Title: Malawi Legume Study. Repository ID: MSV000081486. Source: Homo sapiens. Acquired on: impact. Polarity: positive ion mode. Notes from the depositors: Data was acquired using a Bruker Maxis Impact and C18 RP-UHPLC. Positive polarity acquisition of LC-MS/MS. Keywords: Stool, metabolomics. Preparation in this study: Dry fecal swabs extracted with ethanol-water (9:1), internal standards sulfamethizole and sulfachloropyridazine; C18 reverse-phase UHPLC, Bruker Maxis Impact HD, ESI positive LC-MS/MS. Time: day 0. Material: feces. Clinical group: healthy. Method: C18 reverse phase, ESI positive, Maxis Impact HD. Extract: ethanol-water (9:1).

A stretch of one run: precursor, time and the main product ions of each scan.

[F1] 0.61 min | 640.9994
641.0088/1.00
256.0171/0.75
337.1113/0.67
287.9413/0.45
573.2282/0.43
200.9859/0.40
525.3161/0.40
541.5866/0.40
153.0795/0.39
521.9908/0.39

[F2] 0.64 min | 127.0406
127.0397/1.00
84.9587/0.31
103.9791/0.08
112.9773/0.07
86.9626/0.06
98.9814/0.06
100.0254/0.06
108.0429/0.06
109.0280/0.06
120.9800/0.05

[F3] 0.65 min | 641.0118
602.0229/1.00
329.1028/0.18
261.1159/0.16
617.9706/0.16
201.9620/0.15
451.5091/0.15
313.0322/0.14
517.9779/0.14
447.9833/0.13
328.0939/0.13

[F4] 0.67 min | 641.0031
641.0051/1.00
602.0250/0.72
582.0131/0.21
372.1456/0.21
248.9758/0.19
375.9629/0.18
283.1337/0.16
268.0504/0.16
499.6114/0.16
342.0062/0.15

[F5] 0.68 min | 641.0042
640.9981/1.00
602.0157/0.86
204.0930/0.39
385.6989/0.38
356.8759/0.31
603.0235/0.29
284.1883/0.28
479.1454/0.28
342.2568/0.26
373.9726/0.25

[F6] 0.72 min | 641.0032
640.9982/1.00
602.0297/0.83
622.0187/0.58
302.9037/0.37
437.4503/0.36
533.1098/0.33
290.9066/0.32
186.0769/0.31
353.9615/0.31
474.5395/0.29

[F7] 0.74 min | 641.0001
641.0047/1.00
602.0281/0.55
582.0034/0.36
191.0877/0.31
393.9765/0.25
402.8883/0.23
638.0460/0.23
171.9982/0.22
187.0821/0.21
449.9740/0.21

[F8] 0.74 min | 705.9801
644.0040/1.00
705.9862/0.45
602.0145/0.21
645.0171/0.18
84.0784/0.11
509.3893/0.11
417.1816/0.10
364.9747/0.10
685.9830/0.10
468.4747/0.09

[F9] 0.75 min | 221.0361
176.1085/1.00
158.0963/0.15
120.0839/0.14
102.9695/0.14
221.0324/0.14
213.1359/0.11
168.9135/0.11
119.0721/0.10
156.1085/0.10
109.0673/0.09

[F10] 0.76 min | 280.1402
116.0695/1.00
136.0758/0.74
150.0575/0.35
137.0785/0.17
246.2220/0.14
267.1490/0.11
218.0692/0.10
183.1415/0.10
197.0095/0.10
141.1043/0.09

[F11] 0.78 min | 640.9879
640.9940/1.00
622.0336/0.44
602.0193/0.34
85.0288/0.23
516.7253/0.23
417.9816/0.20
582.0175/0.20
173.1632/0.19
377.0450/0.19
572.8893/0.19

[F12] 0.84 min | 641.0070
641.0001/1.00
602.0303/0.73
75.0453/0.18
575.3023/0.14
622.0258/0.14
512.0205/0.13
537.5645/0.13
288.9521/0.13
395.9669/0.13
635.8900/0.13

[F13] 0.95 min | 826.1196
622.0303/1.00
623.0272/0.26
188.0719/0.23
205.0983/0.21
203.0602/0.10
644.0098/0.08
159.0903/0.06
540.0029/0.06
621.9661/0.06
331.9503/0.05

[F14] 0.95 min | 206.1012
188.0721/1.00
146.0606/0.44
118.0666/0.20
189.0758/0.17
144.0806/0.14
142.0683/0.07
159.0927/0.06
132.0807/0.05
143.0720/0.05
188.0408/0.04

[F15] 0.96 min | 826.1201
622.0300/1.00
188.0700/0.31
205.0986/0.26
623.0369/0.15
644.0073/0.14
203.0540/0.11
540.0007/0.10
206.1037/0.07
476.0023/0.04
227.0314/0.04

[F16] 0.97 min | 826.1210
622.0277/1.00
205.0996/0.21
644.0109/0.16
188.0733/0.15
623.0339/0.13
206.0999/0.06
203.0584/0.04
540.0052/0.04
189.0809/0.04
478.0042/0.03

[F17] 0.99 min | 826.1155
622.0300/1.00
205.0987/0.29
188.0693/0.28
623.0330/0.20
644.0089/0.08
477.9860/0.05
246.9257/0.05
621.9551/0.05
393.9698/0.04
146.0627/0.04

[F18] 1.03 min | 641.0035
602.0286/1.00
507.8213/0.56
479.4767/0.54
562.0227/0.54
295.1892/0.51
461.3650/0.49
449.9648/0.48
634.3569/0.48
529.1141/0.42
622.0248/0.41

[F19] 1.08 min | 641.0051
641.0021/1.00
602.0187/0.41
603.0234/0.24
338.0970/0.16
272.9259/0.14
597.1674/0.13
246.9203/0.13
259.9376/0.12
289.9839/0.12
203.0502/0.11

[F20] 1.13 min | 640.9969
641.0026/1.00
602.0228/0.79
602.7618/0.21
229.9183/0.19
562.0081/0.19
168.0655/0.19
326.0813/0.19
161.0174/0.18
517.9927/0.18
541.0092/0.17

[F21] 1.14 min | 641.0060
641.0045/1.00
602.0149/0.86
248.9808/0.32
482.5441/0.25
215.9896/0.24
290.9533/0.23
509.9493/0.23
522.1320/0.23
620.9979/0.23
520.8084/0.22

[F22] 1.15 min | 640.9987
641.0001/1.00
602.0234/0.60
582.0231/0.40
603.0273/0.36
329.7430/0.34
540.0008/0.31
589.2186/0.24
268.9388/0.21
622.0060/0.21
299.8887/0.21

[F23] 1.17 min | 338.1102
338.1080/1.00
331.2154/0.68
88.0453/0.29
239.2567/0.24
266.9749/0.22
292.8958/0.21
138.8850/0.20
257.2466/0.17
132.0805/0.17
182.0808/0.17

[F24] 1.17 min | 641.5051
247.9293/1.00
602.0101/0.98
435.9790/0.92
288.0048/0.90
542.0087/0.76
443.1260/0.63
469.9314/0.63
525.0323/0.63
269.9973/0.61
312.9157/0.61

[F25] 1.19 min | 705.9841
644.0115/1.00
602.0215/0.19
568.4327/0.12
685.9766/0.11
644.9991/0.11
592.3937/0.10
538.0107/0.10
89.1102/0.10
601.9691/0.10
84.9088/0.09

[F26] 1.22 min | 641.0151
602.0362/1.00
540.0173/0.46
179.0104/0.41
337.1999/0.41
141.1052/0.37
245.0511/0.36
490.9807/0.36
538.4493/0.36
248.9813/0.33
549.1459/0.31

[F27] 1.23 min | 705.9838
644.0109/1.00
602.0243/0.18
645.0076/0.13
89.1072/0.08
646.0061/0.07
657.9819/0.07
582.0269/0.06
644.9249/0.06
267.9416/0.05
305.9628/0.05

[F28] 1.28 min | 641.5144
602.0280/1.00
332.9497/0.97
378.4496/0.56
535.9630/0.54
616.7665/0.54
636.7359/0.54
372.8926/0.52
279.9630/0.51
450.0591/0.51
395.9687/0.49

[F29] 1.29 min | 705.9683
644.0147/1.00
705.9789/0.41
602.0189/0.32
645.0166/0.23
643.9229/0.09
352.9640/0.08
295.1080/0.08
323.0580/0.07
613.5079/0.07
628.7614/0.06

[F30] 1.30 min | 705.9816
644.0145/1.00
705.9857/0.68
602.0170/0.22
555.9670/0.09
622.0363/0.09
362.9442/0.07
497.9937/0.07
232.9869/0.06
292.9983/0.06
299.0895/0.06

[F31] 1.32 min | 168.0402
84.9591/1.00
143.9965/0.43
102.9713/0.19
125.9865/0.12
120.9792/0.10
149.0254/0.09
122.0060/0.08
153.9760/0.08
164.9966/0.08
128.9836/0.07

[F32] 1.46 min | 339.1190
337.1051/1.00
107.0553/0.05
255.0087/0.04
163.0101/0.04
178.0912/0.04
136.9298/0.04
243.0586/0.03
331.2160/0.03
337.0274/0.03
337.1979/0.03

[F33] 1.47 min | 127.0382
127.0401/1.00
84.9593/0.90
102.9683/0.23
121.8335/0.06
100.0893/0.05
119.9986/0.04
86.9641/0.04
120.9582/0.03
85.9637/0.03

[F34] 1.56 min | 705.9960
644.0096/1.00
645.0118/0.21
602.0203/0.14
685.9735/0.13
622.0172/0.10
340.8986/0.09
564.9265/0.08
613.0347/0.08
641.7005/0.08
351.9557/0.07

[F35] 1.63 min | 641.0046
641.0077/1.00
602.0237/0.81
603.0259/0.35
455.9854/0.26
613.0677/0.26
135.0004/0.21
334.9225/0.20
560.4392/0.19
204.9861/0.18
311.0661/0.18

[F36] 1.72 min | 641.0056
641.0025/1.00
602.0260/0.78
513.5118/0.20
639.3288/0.18
505.1388/0.15
554.9540/0.15
474.0760/0.15
582.0224/0.15
562.1595/0.14
559.0951/0.13

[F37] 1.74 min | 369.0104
247.9249/1.00
145.0664/0.98
360.0114/0.93
258.9440/0.85
277.9044/0.80
294.1067/0.80
326.9756/0.80
341.2344/0.80
187.1501/0.76
232.9010/0.73

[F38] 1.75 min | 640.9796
639.3591/1.00
582.0178/0.94
602.0246/0.92
622.0259/0.78
472.2336/0.61
266.9346/0.51
508.5898/0.51
617.9568/0.48
269.9461/0.42
270.0950/0.42

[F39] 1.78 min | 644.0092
644.0107/1.00
602.0193/0.11
640.9880/0.07
641.5040/0.03
622.0309/0.03
642.0058/0.03
524.0994/0.03
641.4543/0.03
603.0290/0.03
640.9354/0.03

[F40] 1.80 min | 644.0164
644.0081/1.00
602.0270/0.16
641.0096/0.07
518.0013/0.03
641.5046/0.03
361.1132/0.03
431.8156/0.03
562.0046/0.03
641.2416/0.03
251.1337/0.03

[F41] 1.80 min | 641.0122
641.0037/1.00
602.0147/0.48
637.9951/0.38
526.2455/0.25
540.0175/0.25
517.9965/0.24
639.3373/0.21
179.0007/0.20
367.2102/0.20
191.1165/0.19

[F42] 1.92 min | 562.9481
510.5876/1.00
510.2542/0.75
510.9205/0.36
159.0779/0.33
511.2726/0.16
504.5819/0.13
535.0034/0.11
454.8207/0.11
522.1201/0.10
213.1037/0.10

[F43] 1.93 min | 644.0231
641.0043/1.00
602.0228/0.64
603.0374/0.47
582.0106/0.28
601.9688/0.24
138.0557/0.23
622.0347/0.23
641.5095/0.23
569.2375/0.20
642.0041/0.19

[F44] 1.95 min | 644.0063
644.0098/1.00
640.9913/0.19
602.0332/0.15
641.5012/0.09
601.9980/0.08
582.0107/0.06
429.1685/0.04
122.9920/0.04
562.5209/0.04
538.0213/0.04

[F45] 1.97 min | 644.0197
644.0119/1.00
641.0040/0.12
602.0248/0.09
641.5081/0.05
622.0372/0.04
562.0123/0.02
598.3378/0.02
636.7614/0.02
221.2415/0.02
415.9695/0.02

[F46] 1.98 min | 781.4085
781.4085/1.00
622.0369/0.39
187.1093/0.32
355.2025/0.29
171.1157/0.15
278.1513/0.14
367.1901/0.13
201.1246/0.12
643.9588/0.12
726.9590/0.11

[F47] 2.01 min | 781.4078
781.4105/1.00
355.1991/0.18
187.1129/0.16
622.0227/0.16
367.2006/0.12
170.0998/0.11
169.0979/0.10
553.3055/0.09
397.2183/0.09
171.1123/0.09

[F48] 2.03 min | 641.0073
602.0293/1.00
308.7090/0.68
379.8517/0.59
413.6769/0.57
542.1509/0.57
620.5850/0.55
175.9678/0.52
410.9936/0.52
584.6315/0.48
280.0025/0.46

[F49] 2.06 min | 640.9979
602.0235/1.00
641.0057/0.60
540.0074/0.19
603.0364/0.15
441.9422/0.13
622.0419/0.13
229.0475/0.13
453.0283/0.13
381.0067/0.12
380.0677/0.11

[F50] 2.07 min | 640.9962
602.0253/1.00
622.0375/0.91
569.1395/0.60
393.9706/0.56
502.3352/0.56
525.1475/0.56
266.9958/0.54
350.9609/0.54
375.0140/0.54
470.2087/0.53

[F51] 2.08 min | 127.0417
84.9589/1.00
127.0405/0.69
102.9673/0.15
120.9774/0.10
97.0238/0.06
83.9765/0.05
86.9549/0.05
84.9389/0.04
98.0968/0.03

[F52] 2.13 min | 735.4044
735.3992/1.00
371.1932/0.77
169.0975/0.21
266.1614/0.13
274.1418/0.12
365.2159/0.10
664.3624/0.07
372.1998/0.07
686.6345/0.07
281.1507/0.07

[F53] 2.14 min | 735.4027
735.4061/1.00
371.1932/0.69
372.1931/0.19
274.1443/0.17
169.0999/0.16
337.2329/0.16
365.2138/0.16
266.1514/0.12
664.3627/0.10
141.1044/0.10

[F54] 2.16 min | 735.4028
735.4022/1.00
371.1944/0.50
169.0968/0.23
274.1404/0.15
372.1910/0.14
365.2184/0.12
294.1845/0.06
371.1429/0.06
266.1461/0.06
195.1151/0.05

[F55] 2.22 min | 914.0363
293.0143/1.00
294.0170/0.13
644.0135/0.10
186.0714/0.07
645.0173/0.07
623.1312/0.06
453.4443/0.05
794.3589/0.05
736.0384/0.05
693.5623/0.05

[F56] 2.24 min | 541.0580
271.0315/1.00
156.0115/0.34
272.0354/0.12
273.0275/0.09
537.5238/0.05
385.9754/0.04
157.0156/0.04
452.1762/0.04
522.0948/0.04
294.1519/0.04

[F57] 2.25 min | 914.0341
293.0148/1.00
294.0069/0.19
643.9992/0.12
751.9859/0.11
769.0623/0.11
461.6613/0.11
371.9474/0.10
509.9053/0.10
138.0654/0.10
311.0190/0.10

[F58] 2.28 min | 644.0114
644.0128/1.00
640.9974/0.23
602.0316/0.12
375.9821/0.04
518.0648/0.04
582.0262/0.04
604.0333/0.04
622.0317/0.04
259.8822/0.03
295.9891/0.03

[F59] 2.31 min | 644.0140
644.0115/1.00
641.0059/0.17
602.0256/0.08
641.4928/0.04
461.0048/0.02
418.8733/0.02
641.2759/0.02
319.9362/0.02
521.0715/0.02
416.2045/0.02

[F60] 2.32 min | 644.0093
644.0099/1.00
641.0045/0.20
602.0278/0.09
603.0238/0.05
622.0242/0.04
641.4950/0.03
523.2599/0.03
204.0853/0.03
617.9717/0.02
582.6172/0.02

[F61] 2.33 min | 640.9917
602.0262/1.00
335.1069/0.37
582.0060/0.36
222.0245/0.35
455.9847/0.35
583.0206/0.33
510.1600/0.32
326.8680/0.31
227.1101/0.30
330.1397/0.30

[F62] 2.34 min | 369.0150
285.9519/1.00
348.0085/0.87
315.8187/0.81
247.9323/0.67
149.0689/0.62
108.0518/0.59
322.0173/0.59
116.0692/0.52
213.0077/0.52
330.0009/0.52

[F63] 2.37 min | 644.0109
644.0106/1.00
602.0255/0.18
641.0034/0.17
373.9622/0.06
270.9308/0.05
642.3553/0.05
622.0145/0.04
637.9644/0.04
365.1412/0.04
602.9731/0.04

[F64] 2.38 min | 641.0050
640.9976/1.00
602.0255/0.98
455.9744/0.35
553.0875/0.33
518.0075/0.28
331.9512/0.23
237.9270/0.23
402.0229/0.23
637.9311/0.23
543.0845/0.22

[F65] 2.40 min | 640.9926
602.0296/1.00
640.9948/0.70
396.0853/0.27
581.2919/0.26
239.9507/0.24
617.9713/0.24
244.1218/0.23
500.9658/0.22
288.9384/0.21
297.9733/0.20

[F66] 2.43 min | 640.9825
602.0146/1.00
458.5046/0.29
287.0019/0.24
501.4843/0.24
257.0169/0.23
393.9776/0.22
562.0114/0.22
307.0114/0.20
296.2005/0.19
440.8456/0.19

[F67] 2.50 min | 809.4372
809.4401/1.00
215.1378/0.36
367.2047/0.29
383.2174/0.28
185.0408/0.27
644.0040/0.18
171.1137/0.14
199.1151/0.13
135.0021/0.12
278.1459/0.12

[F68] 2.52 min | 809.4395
809.4370/1.00
215.1408/0.40
622.0328/0.20
581.3331/0.17
367.1968/0.16
199.1095/0.15
383.2309/0.13
644.0198/0.10
665.3207/0.08
201.1273/0.08

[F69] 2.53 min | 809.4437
809.4389/1.00
215.1393/0.51
368.2049/0.21
644.0086/0.19
707.9357/0.19
595.3145/0.15
542.4851/0.11
581.3276/0.11
296.1557/0.10
384.2432/0.10

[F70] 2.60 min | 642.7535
641.0043/1.00
602.0270/0.68
642.7476/0.39
144.0688/0.21
557.9069/0.21
563.4670/0.20
577.2126/0.20
639.3041/0.20
443.9535/0.18
569.7220/0.18

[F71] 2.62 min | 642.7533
641.0038/1.00
602.0376/0.72
509.6958/0.32
542.0063/0.27
572.2324/0.27
518.0230/0.23
508.9545/0.22
337.1139/0.21
538.0239/0.21
604.0231/0.21

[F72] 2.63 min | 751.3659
204.0886/1.00
366.1414/0.60
545.2916/0.31
186.0782/0.30
138.0580/0.26
199.1075/0.20
168.0648/0.17
367.1506/0.15
622.0347/0.15
521.1760/0.14

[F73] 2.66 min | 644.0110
644.0070/1.00
641.0054/0.23
518.0136/0.08
602.0266/0.05
641.4888/0.05
339.1997/0.04
410.0554/0.04
231.1341/0.03
430.8830/0.03
568.4492/0.03

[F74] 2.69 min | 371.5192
333.9539/1.00
358.0146/0.80
352.1342/0.74
338.9950/0.62
347.9531/0.52
369.2325/0.51
276.7583/0.49
182.9785/0.48
287.9448/0.48
180.9504/0.46

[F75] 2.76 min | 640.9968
640.9995/1.00
602.0332/0.47
212.9186/0.23
336.9450/0.22
622.0225/0.20
293.0945/0.18
575.5631/0.18
430.7502/0.18
582.0238/0.17
518.4742/0.17

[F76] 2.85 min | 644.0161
644.0103/1.00
641.0023/0.10
602.0109/0.08
622.0266/0.05
641.5133/0.04
641.2762/0.04
603.0223/0.04
331.0092/0.03
564.5291/0.03
548.1804/0.03

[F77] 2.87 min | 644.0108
644.0106/1.00
641.0022/0.25
602.0318/0.10
641.5063/0.08
601.9688/0.05
236.0355/0.04
351.9657/0.04
289.0996/0.03
179.0908/0.03
384.2032/0.02

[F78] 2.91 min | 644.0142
644.0115/1.00
641.0050/0.26
642.3010/0.05
602.0181/0.05
641.5052/0.04
481.9668/0.03
557.0767/0.03
603.0353/0.03
546.9660/0.02
396.3856/0.02

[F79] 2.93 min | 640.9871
602.0190/1.00
455.9859/0.25
351.6875/0.22
211.1736/0.22
574.2070/0.22
603.0245/0.22
622.0348/0.22
591.6234/0.19
331.9815/0.19
582.0132/0.18

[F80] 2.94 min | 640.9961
641.0000/1.00
602.0193/0.44
622.0129/0.15
584.5737/0.14
561.0673/0.14
224.9364/0.11
177.0581/0.11
287.9608/0.10
306.0137/0.09
459.5055/0.09

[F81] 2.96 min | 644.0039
644.0126/1.00
641.0054/0.23
602.0269/0.14
641.5217/0.06
204.9724/0.04
311.9757/0.04
582.0380/0.04
628.2877/0.03
311.8882/0.03
344.9671/0.03

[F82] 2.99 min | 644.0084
644.0112/1.00
641.0119/0.13
641.5134/0.11
602.0227/0.09
623.0182/0.04
562.0231/0.03
335.0577/0.03
642.0137/0.03
125.0733/0.03
463.6911/0.03

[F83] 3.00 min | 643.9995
640.9991/1.00
602.0039/0.72
310.9428/0.38
506.8349/0.35
641.4930/0.35
292.0293/0.34
468.1157/0.34
530.9344/0.34
625.0509/0.32
317.9643/0.31

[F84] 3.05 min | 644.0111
644.0073/1.00
641.0021/0.15
602.0201/0.07
420.9466/0.05
483.0743/0.05
316.9345/0.04
229.1588/0.03
434.5015/0.03
455.0199/0.03
139.0083/0.03

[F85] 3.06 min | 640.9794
602.0210/1.00
314.6623/0.28
415.9636/0.23
533.8404/0.23
272.0036/0.22
483.9259/0.22
622.0320/0.22
399.1838/0.21
427.5256/0.21
534.9003/0.21

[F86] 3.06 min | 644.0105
644.0099/1.00
641.0107/0.26
602.0206/0.08
642.0187/0.06
538.9155/0.04
603.0236/0.04
385.0232/0.03
178.0995/0.03
343.1678/0.03
386.0873/0.03

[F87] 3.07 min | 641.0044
641.0009/1.00
602.0226/0.67
622.0436/0.25
356.1283/0.23
267.9391/0.21
248.9165/0.20
227.1515/0.20
386.9855/0.19
452.9730/0.19
297.0659/0.19

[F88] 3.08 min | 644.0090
644.0121/1.00
641.0014/0.17
602.0259/0.07
641.5059/0.05
603.0302/0.05
417.9747/0.03
262.9273/0.03
617.9741/0.03
642.2816/0.02
562.0029/0.02

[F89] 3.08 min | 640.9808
602.0190/1.00
582.0145/0.30
553.5889/0.28
574.9931/0.27
351.9550/0.26
636.8617/0.26
328.1552/0.25
638.3839/0.25
156.0799/0.24
518.0076/0.24

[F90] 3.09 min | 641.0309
602.0217/1.00
447.7812/0.43
243.9225/0.38
388.3657/0.38
553.9198/0.37
501.5833/0.36
426.7271/0.35
578.7054/0.35
267.0479/0.34
479.9589/0.34

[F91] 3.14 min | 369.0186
348.9986/1.00
247.9309/0.81
339.2170/0.76
360.0138/0.71
340.0055/0.39
349.3475/0.36
246.9225/0.33
339.0013/0.32
317.2027/0.30
345.0659/0.30

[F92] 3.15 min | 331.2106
331.2084/1.00
149.0623/0.15
255.1544/0.12
329.1959/0.12
173.0938/0.07
324.9151/0.07
186.0229/0.07
248.0701/0.07
192.9054/0.06
314.9332/0.06

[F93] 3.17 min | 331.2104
331.2117/1.00
329.1956/0.16
149.0559/0.06
290.9066/0.06
221.9354/0.05
131.0695/0.05
154.9841/0.05
268.9252/0.05
155.1059/0.05
287.0028/0.05

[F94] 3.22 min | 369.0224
367.1403/1.00
247.9365/0.98
338.7206/0.84
339.0146/0.82
348.0041/0.77
158.9907/0.70
307.6919/0.61
303.9522/0.60
358.0207/0.60
120.9797/0.53

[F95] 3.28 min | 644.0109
644.0107/1.00
641.0021/0.13
602.0293/0.07
315.0601/0.04
496.1319/0.04
521.9996/0.04
591.9075/0.04
571.9608/0.03
594.8984/0.03
170.9622/0.03

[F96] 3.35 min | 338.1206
333.0213/1.00
319.1095/0.85
293.0880/0.77
120.0803/0.75
313.2144/0.75
97.0287/0.70
98.0599/0.70
234.0514/0.70
304.0621/0.70
312.1030/0.67

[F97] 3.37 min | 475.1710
299.1423/1.00
475.1723/0.50
299.1095/0.16
300.1493/0.13
266.0903/0.11
275.0435/0.11
400.9348/0.10
473.2135/0.10
226.1044/0.10
120.0146/0.10

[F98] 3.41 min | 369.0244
353.9663/1.00
358.0172/0.53
245.9420/0.49
351.0212/0.49
247.9393/0.48
254.9174/0.42
349.9584/0.39
252.0888/0.37
349.0131/0.37
327.9879/0.36

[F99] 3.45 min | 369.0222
120.9777/1.00
349.0106/0.95
247.9314/0.91
306.9949/0.78
307.9914/0.73
367.1536/0.69
340.9373/0.67
219.9827/0.66
342.2673/0.66
257.1577/0.64

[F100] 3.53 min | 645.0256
602.0082/1.00
346.2921/0.68
409.3473/0.68
228.9880/0.66
294.9849/0.66
643.3430/0.59
222.0268/0.56
466.2323/0.56
530.5414/0.56
603.5000/0.56

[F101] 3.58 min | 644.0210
641.0054/1.00
602.0167/0.45
455.9912/0.31
225.1461/0.23
261.1601/0.21
406.4929/0.21
486.4383/0.21
164.9562/0.20
569.3558/0.20
462.2102/0.19

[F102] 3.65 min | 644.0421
602.0168/1.00
641.0012/0.47
88.0467/0.29
482.9740/0.29
311.9503/0.27
318.9991/0.27
490.1238/0.27
563.7318/0.27
611.4126/0.26
612.1955/0.26

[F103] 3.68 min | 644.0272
641.0025/1.00
565.3028/0.37
561.9564/0.34
532.0833/0.33
642.0378/0.32
546.9993/0.30
602.0103/0.27
560.6930/0.27
641.5346/0.27
309.1194/0.26

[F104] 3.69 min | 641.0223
603.0324/1.00
602.0260/0.98
269.1328/0.72
637.9756/0.68
314.2038/0.66
557.0171/0.66
280.1036/0.64
443.2093/0.62
601.2433/0.62
440.8445/0.60

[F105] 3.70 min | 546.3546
546.3500/1.00
511.3380/0.20
156.0741/0.18
510.3397/0.16
185.0472/0.09
488.9132/0.08
381.1229/0.08
529.3503/0.08
305.1811/0.08
337.2512/0.06

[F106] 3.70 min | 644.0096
644.0123/1.00
602.0275/0.11
641.0048/0.08
539.9969/0.07
641.5115/0.04
197.1331/0.04
624.2883/0.04
543.0078/0.04
290.9300/0.03
627.0750/0.03

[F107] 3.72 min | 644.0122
644.0045/1.00
602.0159/0.14
641.5079/0.07
640.9844/0.06
641.0475/0.05
250.9863/0.04
452.5085/0.04
510.3276/0.04
605.9019/0.04
538.0063/0.04

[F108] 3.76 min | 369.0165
349.0026/1.00
247.9346/0.77
243.9451/0.46
360.0055/0.29
138.9927/0.26
245.9444/0.24
120.9783/0.23
210.0162/0.23
129.0557/0.22
256.9674/0.22

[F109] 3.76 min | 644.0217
644.0122/1.00
641.0006/0.30
602.0242/0.10
129.9646/0.06
371.9673/0.05
641.4971/0.05
245.9635/0.05
642.0089/0.05
548.8439/0.05
349.1017/0.04

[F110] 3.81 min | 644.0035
644.0079/1.00
641.0046/0.14
641.5070/0.06
308.9539/0.06
340.1219/0.06
602.0218/0.05
622.0382/0.04
642.0116/0.04
535.0043/0.04
120.9847/0.04

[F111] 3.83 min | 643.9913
640.9967/1.00
552.8497/0.23
591.3478/0.23
583.1218/0.21
607.9089/0.19
513.5220/0.18
547.2909/0.18
600.6961/0.18
198.0927/0.18
596.1171/0.18

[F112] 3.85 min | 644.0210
644.0116/1.00
641.0015/0.12
602.0169/0.09
641.5173/0.07
640.9454/0.06
356.0598/0.06
397.3094/0.05
84.9022/0.05
641.9341/0.05
175.1465/0.05

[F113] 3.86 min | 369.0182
353.2466/1.00
348.0093/0.41
247.9403/0.33
339.2209/0.28
307.9950/0.27
347.1564/0.24
242.9250/0.22
147.1151/0.22
170.0812/0.22
187.9878/0.21

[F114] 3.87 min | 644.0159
644.0079/1.00
641.0038/0.28
602.0249/0.13
328.0023/0.12
368.1335/0.12
451.3478/0.12
415.3270/0.11
541.9976/0.11
300.0394/0.10
185.1922/0.10

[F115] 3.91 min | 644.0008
602.0220/1.00
640.9963/0.66
641.5120/0.41
415.3325/0.39
397.7815/0.38
401.0210/0.38
544.4994/0.38
559.3203/0.35
258.8920/0.34
433.3310/0.33

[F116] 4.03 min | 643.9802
602.0251/1.00
641.0045/0.46
294.0649/0.24
639.9625/0.23
295.9570/0.21
350.0923/0.20
377.0676/0.20
384.9778/0.20
275.1454/0.19
235.0810/0.17

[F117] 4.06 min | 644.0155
233.9574/1.00
433.1953/0.98
299.1381/0.89
90.9990/0.82
509.9605/0.77
177.0299/0.75
252.9396/0.75
576.1385/0.75
595.0204/0.75
172.0619/0.73

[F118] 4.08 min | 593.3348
593.3278/1.00
343.1684/0.20
591.3060/0.19
422.2450/0.10
590.3013/0.09
344.1729/0.08
326.0962/0.07
345.1703/0.07
349.2091/0.07
478.4996/0.06
